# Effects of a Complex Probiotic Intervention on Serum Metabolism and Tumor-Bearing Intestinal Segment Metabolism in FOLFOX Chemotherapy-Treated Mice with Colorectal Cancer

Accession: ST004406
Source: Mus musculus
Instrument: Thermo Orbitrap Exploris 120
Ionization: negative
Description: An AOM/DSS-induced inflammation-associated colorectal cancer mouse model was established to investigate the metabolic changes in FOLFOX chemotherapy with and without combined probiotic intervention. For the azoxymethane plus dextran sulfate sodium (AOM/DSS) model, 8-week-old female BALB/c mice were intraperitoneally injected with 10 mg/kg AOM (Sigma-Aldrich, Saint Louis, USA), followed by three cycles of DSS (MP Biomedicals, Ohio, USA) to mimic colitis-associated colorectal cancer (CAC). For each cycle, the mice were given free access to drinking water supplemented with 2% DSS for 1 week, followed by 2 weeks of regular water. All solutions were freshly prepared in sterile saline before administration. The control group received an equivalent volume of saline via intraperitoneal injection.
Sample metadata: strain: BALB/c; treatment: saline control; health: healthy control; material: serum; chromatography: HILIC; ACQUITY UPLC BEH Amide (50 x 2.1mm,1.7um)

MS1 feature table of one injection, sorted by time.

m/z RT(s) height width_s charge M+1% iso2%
162.893 312 2.1e4 33 - - -
288.909 312 2.0e4 22 - - -
348.865 312 1.9e4 12 - - -
131.071 312 1.8e4 50 - - -
192.911 312 1.6e5 20 - - -
196.994 312 1.3e5 71 - - -
240.870 312 1.3e5 28 - - -
238.869 312 8.5e4 30 - - -
234.871 312 6.7e4 34 - - -
428.837 312 6.0e4 13 1 37 32
312.856 312 5.8e4 22 - - -
318.847 312 3.4e4 17 - - -
293.890 312 3.1e4 22 - - -
426.893 312 2.6e4 14 - - -
360.933 312 2.3e4 37 - - -
334.896 313 3.9e4 29 - - -
335.901 313 3.6e4 43 - - -
387.832 313 3.3e4 18 - - -
384.833 313 3.0e4 12 - - -
386.831 313 2.4e4 11 - - -
389.832 313 2.1e4 17 - - -
315.847 313 2.0e4 28 - - -
334.937 313 2.0e4 27 - - -
450.947 313 1.8e4 18 - - -
444.903 314 4.8e4 17 - - -
396.864 315 2.6e4 21 - - -
348.934 315 2.0e4 42 - - -
374.919 315 1.8e4 24 - - -
254.960 316 4.0e4 36 - - -
337.897 317 3.4e4 37 - - -
338.894 320 2.2e4 37 - - -
522.885 324 2.0e4 30 - - -
419.901 325 1.8e4 33 - - -
254.881 326 3.0e4 35 - - -
344.957 327 1.8e4 25 - - -
141.017 329 4.4e5 6 - - -
116.928 329 9.5e4 7 - - -
418.901 330 6.6e4 36 - - -
516.877 330 2.1e4 32 - - -
89.024 331 2.1e5 5 - - -
94.980 331 1.4e5 9 - - -
417.904 331 2.3e4 31 - - -
252.884 331 2.3e4 31 - - -
440.884 332 2.6e4 30 - - -
500.903 333 1.9e4 31 - - -
554.833 335 1.7e4 26 - - -
538.860 336 3.2e4 27 - - -
116.928 350 1.5e5 19 - - -
255.239 350 2.0e4 9 - - -
444.849 355 1.7e4 15 - - -
119.017 356 3.3e5 5 - - -
